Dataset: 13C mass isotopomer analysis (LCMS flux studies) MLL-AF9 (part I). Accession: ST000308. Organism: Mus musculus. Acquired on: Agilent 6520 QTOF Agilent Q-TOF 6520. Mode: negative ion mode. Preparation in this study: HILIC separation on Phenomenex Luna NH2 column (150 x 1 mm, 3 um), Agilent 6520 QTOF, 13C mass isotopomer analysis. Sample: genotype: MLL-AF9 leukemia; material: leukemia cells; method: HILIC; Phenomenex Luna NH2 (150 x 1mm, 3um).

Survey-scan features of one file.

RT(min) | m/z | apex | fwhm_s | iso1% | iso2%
7.18 | 180.065 | 2.3e4 | 38 | - | -
7.25 | 666.595 | 8.2e3 | 261 | - | -
7.27 | 881.569 | 1.6e4 | 39 | 51 | 22
7.32 | 381.109 | 1.9e4 | 37 | 13 | 9
7.38 | 656.574 | 1.4e4 | 239 | 47 | -
7.45 | 271.003 | 2.8e4 | 34 | - | -
7.45 | 79.957 | 7.5e3 | 28 | - | -
7.48 | 749.080 | 3.2e4 | 16 | 22 | 34
7.48 | 874.095 | 2.4e4 | 15 | 28 | 39
7.48 | 624.065 | 2.3e4 | 18 | 19 | 29
7.48 | 521.033 | 1.2e4 | 25 | - | -
7.50 | 124.007 | 1.3e6 | 26 | 3 | 5
7.50 | 249.020 | 7.3e4 | 22 | 7 | 10
7.52 | 499.050 | 7.4e4 | 18 | 15 | 22
7.52 | 999.111 | 8.1e3 | 16 | 32 | 49
7.52 | 374.036 | 7.0e3 | 20 | 16 | 16
7.52 | 771.062 | 6.1e3 | 21 | 25 | 41
7.53 | 658.574 | 6.4e3 | 195 | - | -
7.67 | 676.457 | 8.1e3 | 50 | 50 | 51
7.87 | 886.554 | 8.4e4 | 72 | - | -
7.97 | 885.551 | 1.6e5 | 70 | - | -
7.97 | 862.554 | 5.8e4 | 70 | - | -
7.98 | 835.534 | 6.5e4 | 101 | - | -
7.98 | 837.541 | 9.6e3 | 104 | - | -
8.00 | 752.538 | 1.6e4 | 86 | - | -
8.03 | 836.538 | 3.2e4 | 100 | - | -
8.05 | 863.557 | 1.8e4 | 71 | - | -
8.08 | 861.550 | 1.1e5 | 70 | - | -
8.08 | 575.482 | 4.6e4 | 90 | 21 | -
8.08 | 809.519 | 7.5e3 | 50 | - | -
8.10 | 572.481 | 3.8e5 | 86 | 36 | -
8.10 | 802.569 | 1.3e4 | 124 | 51 | -
8.10 | 783.504 | 7.8e3 | 30 | - | -
8.12 | 753.542 | 7.6e3 | 82 | - | -
8.13 | 754.535 | 7.8e3 | 82 | - | -
8.13 | 367.243 | 7.4e3 | 73 | - | -
8.15 | 574.480 | 1.4e5 | 88 | - | -
8.15 | 782.501 | 1.6e4 | 33 | - | -
8.17 | 887.559 | 3.6e4 | 69 | - | -
8.17 | 659.543 | 8.0e3 | 48 | - | -
